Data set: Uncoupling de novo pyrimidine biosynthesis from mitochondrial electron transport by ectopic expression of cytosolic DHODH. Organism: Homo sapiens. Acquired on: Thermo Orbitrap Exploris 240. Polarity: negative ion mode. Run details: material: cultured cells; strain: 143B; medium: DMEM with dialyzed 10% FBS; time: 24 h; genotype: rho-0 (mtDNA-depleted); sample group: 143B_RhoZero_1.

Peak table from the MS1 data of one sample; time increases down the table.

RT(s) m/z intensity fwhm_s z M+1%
108 122.968 1.6e5 8 - -
109 61.997 7.3e5 6 - -
109 169.098 5.9e5 18 - -
109 206.047 2.6e5 36 - -
109 114.020 1.2e5 7 - -
110 61.000 4.5e5 11 - -
110 185.118 2.4e5 9 - -
110 93.035 2.0e5 15 - -
110 131.071 1.4e5 21 - -
111 166.994 2.0e5 7 - -
111 162.960 1.4e5 10 - -
111 61.013 1.2e5 8 - -
112 312.011 1.4e5 8 - -
112 60.999 6.6e5 6 - -
112 185.155 1.2e5 7 - -
112 187.098 8.3e4 9 - -
116 766.523 2.2e5 12 - -
116 237.134 1.9e5 9 - -
116 146.025 1.9e5 9 - -
116 96.009 1.1e5 7 - -
116 842.556 9.2e4 5 - -
117 60.986 4.6e5 15 - -
117 87.045 1.9e5 5 - -
118 143.071 1.7e5 22 - -
120 128.997 3.1e5 38 - -
120 68.996 1.6e5 15 - -
121 199.000 2.8e5 31 - -
121 115.076 1.9e5 9 - -
121 168.050 1.7e5 4 - -
123 226.863 4.4e5 25 - -
124 819.558 2.9e5 9 - -
126 202.109 2.0e5 9 - -
126 98.025 3.7e5 24 - -
126 61.000 3.1e5 4 - -
126 281.161 1.5e5 13 - -
127 74.025 1.8e5 31 - -
128 178.903 1.4e5 15 - -
129 61.000 4.3e5 10 - -
130 61.004 1.4e5 18 - -
131 121.030 1.6e5 8 - -
132 75.011 2.9e5 11 - -
132 806.555 1.3e5 8 - -
133 847.589 2.1e5 28 - -
133 60.009 1.8e5 16 - -
133 269.249 1.7e5 27 - -
133 75.000 1.4e5 13 - -
134 241.217 2.2e5 71 - -
135 74.025 1.7e5 6 - -
135 213.150 1.3e5 7 - -
135 93.035 1.2e5 6 - -
136 162.982 2.1e5 9 - -
136 199.134 1.9e5 19 - -
137 75.010 6.3e5 14 - -
137 108.996 2.0e5 27 - -
138 761.545 1.3e5 7 - -
140 794.552 2.1e5 24 - -
140 129.092 1.5e5 13 - -
142 171.139 5.3e5 80 - -
142 185.118 2.2e5 20 - -
142 143.108 2.1e5 43 - -
143 60.986 4.9e5 5 - -
143 183.103 1.2e5 11 - -
144 846.586 4.0e5 17 - -
144 766.523 3.6e5 23 - -
144 115.004 3.3e5 26 - -
144 157.087 2.1e5 13 - -
144 61.007 1.6e5 10 - -
145 154.087 1.9e5 19 - -
145 819.558 1.9e5 11 - -
145 248.080 1.6e5 10 - -
145 406.995 1.4e5 8 - -
145 285.271 1.4e5 12 - -
146 722.513 2.9e5 12 - -
146 806.591 2.5e5 24 - -
146 766.541 1.9e5 8 - -
146 822.577 1.9e5 20 - -
146 599.320 1.7e5 8 - -
146 778.559 1.7e5 15 - -
147 793.543 4.0e5 11 - -
147 138.020 2.3e5 21 - -
147 297.153 1.6e5 11 - -
147 764.524 1.5e5 6 - -
147 806.555 1.5e5 10 - -
148 763.561 4.9e5 12 1 40
148 556.326 2.1e5 10 - -
148 292.192 1.4e5 10 - -
149 115.040 9.4e5 7 - -
149 325.184 6.1e5 8 - -
149 115.076 3.7e5 14 - -
149 221.155 2.3e5 17 - -
149 61.004 2.2e5 15 - -
149 60.980 1.5e5 20 - -
150 235.121 5.4e5 12 - -
150 293.176 5.2e5 20 - -
150 311.169 4.9e5 11 - -
150 61.000 4.6e5 5 - -
151 448.364 8.6e5 6 1 23
151 239.140 5.2e5 19 - -
151 339.199 3.9e5 8 - -
151 166.994 1.8e5 16 - -
151 185.155 1.6e5 20 - -
152 371.059 1.2e6 3 - -
152 87.045 1.2e6 5 - -
152 185.075 1.1e6 3 - -
152 202.108 1.0e6 4 - -
152 454.317 8.8e5 10 1 34
152 91.022 8.2e5 51 - -
152 224.166 6.4e5 4 - -
152 204.124 5.9e5 3 - -
152 304.167 5.3e5 4 - -
152 143.071 5.0e5 8 - -
152 171.066 5.0e5 4 - -
152 60.986 4.5e5 14 - -
152 309.171 4.4e5 4 - -
152 131.071 3.1e5 10 - -
152 185.082 3.0e5 4 - -
152 187.098 2.9e5 6 - -
153 85.030 1.2e6 4 - -
153 129.056 8.6e5 4 - -
153 134.047 4.2e5 3 - -
153 299.026 1.4e5 7 - -
154 121.030 1.1e6 4 - -
154 192.034 5.5e5 5 - -
154 60.987 5.1e5 15 - -
154 61.005 2.2e5 20 - -
155 201.088 2.6e5 5 - -
156 172.098 2.8e5 7 - -
156 427.289 4.0e5 17 - -
156 254.698 2.1e5 6 - -
156 102.064 1.6e5 16 - -
157 169.098 1.9e5 6 - -
158 226.862 4.5e5 30 - -
158 257.240 2.3e5 32 - -
158 168.050 1.2e5 10 - -
159 100.986 2.0e5 6 - -
159 166.994 1.2e5 5 - -
160 102.056 1.1e5 7 - -
164 426.286 1.2e6 35 - -
164 252.088 4.2e5 8 - -
164 311.169 1.6e5 29 - -
165 60.999 6.4e5 10 - -
165 281.099 5.5e5 21 - -
165 262.067 2.9e5 18 - -
165 157.087 1.8e5 9 - -
165 86.025 1.4e5 8 - -
166 303.081 2.1e5 19 - -
166 96.009 1.7e5 10 - -
167 438.217 1.3e6 11 - -
168 240.085 1.1e6 15 1 13
168 88.040 4.4e5 9 - -
168 60.975 1.8e5 9 - -
168 299.026 1.0e5 8 - -
169 60.986 5.4e5 7 - -
169 481.178 1.4e5 8 - -
169 456.235 1.4e5 14 - -
170 459.195 6.8e5 10 1 29
170 429.191 4.0e5 11 - -
170 60.009 2.8e5 57 - -
170 439.219 1.4e5 11 - -
171 178.903 2.1e5 58 - -
171 102.056 1.8e5 10 - -
171 114.020 1.3e5 6 - -
173 130.051 4.7e5 9 - -
173 74.025 1.7e5 18 - -
174 259.120 6.6e5 14 - -
174 165.041 1.8e5 13 - -
177 71.014 2.1e5 9 - -
179 227.093 1.8e5 7 - -
179 167.058 1.3e5 7 - -
180 98.967 1.3e5 7 - -
181 60.986 5.8e5 9 - -
181 129.092 1.7e5 20 - -
181 217.083 1.4e5 7 - -
182 190.072 1.2e6 14 1 14
182 157.087 1.8e5 13 - -
183 121.029 1.8e5 8 - -
184 228.127 2.5e5 13 - -
184 206.047 3.2e5 14 - -
184 215.129 1.3e5 16 - -
185 185.155 1.5e5 8 - -
186 116.929 9.7e5 7 - -
186 307.112 5.5e5 15 - -
188 235.121 2.1e5 24 - -
192 73.030 6.0e5 77 - -
192 61.000 5.8e5 5 - -
196 160.062 2.2e5 16 - -
198 100.986 1.9e5 13 - -
199 60.986 6.4e5 7 - -
200 226.863 5.5e5 51 - -
200 169.098 2.5e5 22 - -
201 187.042 1.2e6 10 - -
201 186.046 4.3e5 11 - -
201 150.017 1.9e5 5 - -
203 255.237 2.4e5 6 - -
203 143.108 2.0e5 10 - -
205 89.027 4.9e5 11 - -
205 165.041 2.5e5 6 - -
206 115.076 2.3e5 17 - -
207 325.184 1.9e5 7 - -
207 143.071 1.8e5 11 - -
208 185.118 2.1e5 22 - -
209 269.249 1.6e5 20 - -
209 129.092 1.6e5 8 - -
211 85.030 2.5e5 18 - -
212 204.064 2.7e5 6 - -
212 89.043 2.1e5 26 - -
212 205.160 2.1e5 18 - -
213 238.128 2.4e5 10 - -
213 315.096 3.0e5 7 - -
213 257.240 2.2e5 15 - -
213 249.049 2.2e5 8 - -
213 235.121 2.1e5 12 - -
214 147.045 5.5e5 12 - -
214 293.176 2.7e5 16 - -
214 311.169 1.7e5 8 - -
214 74.025 1.4e5 10 - -
215 96.970 4.2e5 25 - -
215 146.046 2.9e5 12 - -
216 297.244 1.4e5 12 - -
217 61.000 5.1e5 6 - -
217 280.079 2.3e5 9 - -
220 157.087 1.3e5 7 - -
221 135.066 4.9e5 7 - -
221 320.092 2.4e5 15 - -
222 143.071 1.7e5 7 - -
223 273.076 5.4e5 10 - -
224 234.995 1.7e5 13 - -
224 98.967 1.4e5 7 - -
225 213.013 6.9e5 27 - -
225 135.066 4.3e5 4 - -
225 71.014 3.1e5 10 - -
225 165.041 1.9e5 16 - -
226 190.010 2.6e5 24 - -
226 143.108 2.0e5 19 - -
226 102.056 1.2e5 7 - -
226 178.903 9.5e4 7 - -
227 317.079 1.8e5 12 - -
227 237.134 1.3e5 8 - -
227 255.237 1.9e5 14 - -
227 364.037 1.8e5 11 - -
227 185.155 1.3e5 8 - -
228 60.986 6.5e5 11 - -
228 199.000 2.0e5 36 - -
228 74.025 1.1e5 8 - -
230 61.000 6.3e5 5 - -
230 226.083 1.3e5 8 - -
231 84.009 2.7e5 28 - -
232 269.249 1.8e5 8 - -
233 297.244 2.1e5 38 - -
233 205.160 1.7e5 11 - -
234 115.076 2.5e5 9 - -
237 61.000 6.8e5 6 - -
237 641.172 1.9e5 12 - -
239 128.032 2.3e5 11 - -
239 143.071 1.8e5 18 - -
239 431.087 1.7e5 11 - -
240 218.086 7.9e5 19 - -
240 117.019 2.7e5 4 - -
240 238.128 1.9e5 17 - -
241 60.986 7.2e5 12 - -
241 280.063 4.2e5 17 - -
241 295.034 2.3e5 21 - -
241 131.071 2.0e5 31 - -
242 339.122 8.9e5 26 1 16
242 257.078 7.6e5 15 - -
242 368.107 5.9e5 15 - -
242 490.147 3.8e5 19 - -
242 205.160 2.5e5 9 - -
243 430.084 8.0e5 19 - -
243 199.000 1.9e5 9 - -
243 446.058 1.5e5 11 - -
245 128.997 2.4e5 37 - -
246 131.091 4.8e5 13 - -
246 226.863 4.7e5 46 - -
246 129.032 2.6e5 8 - -
246 280.079 1.9e5 10 - -
247 176.056 3.5e5 14 - -
247 581.109 2.5e5 17 - -
247 519.132 2.4e5 21 - -
248 155.010 2.3e5 16 - -
249 184.961 2.6e5 41 - -
250 301.042 3.1e5 14 - -
250 115.076 1.8e5 6 - -
250 178.903 1.0e5 7 - -
251 317.079 2.7e5 17 - -
251 247.994 2.2e5 13 - -
251 285.271 1.3e5 9 - -
252 150.017 4.8e5 35 - -
253 129.019 1.8e5 18 - -
254 227.961 7.1e5 5 - -
254 325.184 1.7e5 25 - -
254 302.001 1.5e5 11 - -
256 239.140 3.6e5 16 - -
256 269.249 1.9e5 8 - -
256 283.259 1.6e5 6 - -
256 157.087 1.7e5 7 - -
256 171.066 1.5e5 8 - -
257 190.010 2.4e5 19 - -
257 205.160 2.1e5 11 - -
257 299.026 1.1e5 6 - -
258 187.072 3.6e5 37 - -
258 185.155 1.9e5 9 - -
258 100.986 1.7e5 14 - -
258 208.028 1.6e5 17 - -
259 91.022 7.0e5 114 - -
259 194.906 3.8e5 8 - -
259 102.056 1.5e5 15 - -
259 199.134 1.2e5 14 - -
261 115.076 1.2e5 9 - -
262 100.986 2.4e5 12 - -
265 115.004 5.6e5 16 - -
265 143.108 1.9e5 27 - -
266 173.082 2.0e5 7 - -
266 167.058 1.4e5 10 - -
266 231.023 1.4e5 6 - -
266 146.025 1.2e5 6 - -
267 178.903 1.7e5 22 - -
268 162.982 1.2e5 11 - -
269 96.009 1.3e5 8 - -
270 124.991 2.4e5 16 - -
270 205.160 2.4e5 10 - -
270 269.249 1.4e5 10 - -
271 60.987 4.7e5 15 - -
272 60.986 7.1e5 16 - -
272 206.047 2.8e5 26 - -
272 235.121 2.6e5 34 - -
272 311.169 1.8e5 17 - -
272 76.970 1.5e5 6 - -
272 290.029 1.2e5 7 - -
273 61.000 5.0e5 16 - -
273 60.009 2.4e5 37 - -
273 102.064 1.2e5 12 - -
274 60.991 8.2e5 7 - -
275 146.966 2.5e5 20 - -
275 238.128 2.0e5 23 - -
275 129.092 1.1e5 7 - -
276 169.098 1.9e5 34 - -
276 61.010 1.4e5 17 - -
277 194.906 7.9e5 7 - -
277 165.041 2.0e5 48 - -
278 85.030 2.5e5 14 - -
278 167.035 2.3e5 13 - -
279 293.176 2.7e5 89 - -
279 185.118 1.8e5 27 - -
280 157.087 1.7e5 10 - -
280 143.108 1.3e5 5 - -
281 192.034 3.3e5 11 - -
282 170.997 2.3e5 13 - -
282 241.217 2.1e5 49 - -
283 100.986 1.8e5 21 - -
284 167.058 1.3e5 8 - -
285 115.076 1.7e5 24 - -
285 257.240 1.6e5 12 - -
286 171.139 4.6e5 24 - -
287 185.155 2.2e5 5 - -
287 820.571 1.3e5 8 - -
288 60.986 6.2e5 9 - -
289 242.003 5.2e5 10 - -
289 143.108 1.6e5 8 - -
290 61.999 2.1e5 9 - -
291 143.071 1.8e5 8 - -
293 60.999 5.2e5 16 - -
293 60.986 4.9e5 14 - -
293 205.160 2.4e5 17 - -
293 89.043 2.3e5 18 - -
293 346.068 1.7e5 18 - -
294 256.094 2.1e5 22 - -
295 257.240 2.4e5 9 - -
295 96.009 2.0e5 9 - -
295 255.002 1.8e5 17 - -
297 260.969 3.8e5 22 - -
297 165.041 2.1e5 19 - -
297 185.155 1.4e5 14 - -
297 174.957 1.3e5 8 - -
298 697.070 2.0e5 9 - -
298 179.007 9.5e5 24 - -
298 359.021 3.9e5 20 - -
298 114.039 2.5e5 15 - -
298 820.571 2.0e5 13 - -
298 157.021 1.9e5 10 - -
299 159.030 2.3e5 23 - -
299 199.000 1.9e5 97 - -
299 269.248 1.4e5 8 - -
300 368.113 7.7e5 19 - -
300 728.142 2.5e5 5 - -
301 226.863 4.7e5 53 - -
301 114.020 2.7e5 18 - -
301 158.023 2.5e5 24 - -
301 100.986 1.6e5 14 - -
302 517.055 6.0e5 13 - -
302 548.128 3.3e5 12 - -
303 353.013 1.7e5 16 - -
305 204.086 3.6e5 15 - -
306 299.026 1.2e5 15 - -
307 241.217 1.5e5 12 - -
308 60.999 7.4e5 4 - -
308 383.097 2.7e5 13 - -
308 169.098 1.7e5 6 - -
309 219.000 3.1e5 12 - -
310 225.065 4.7e5 12 - -
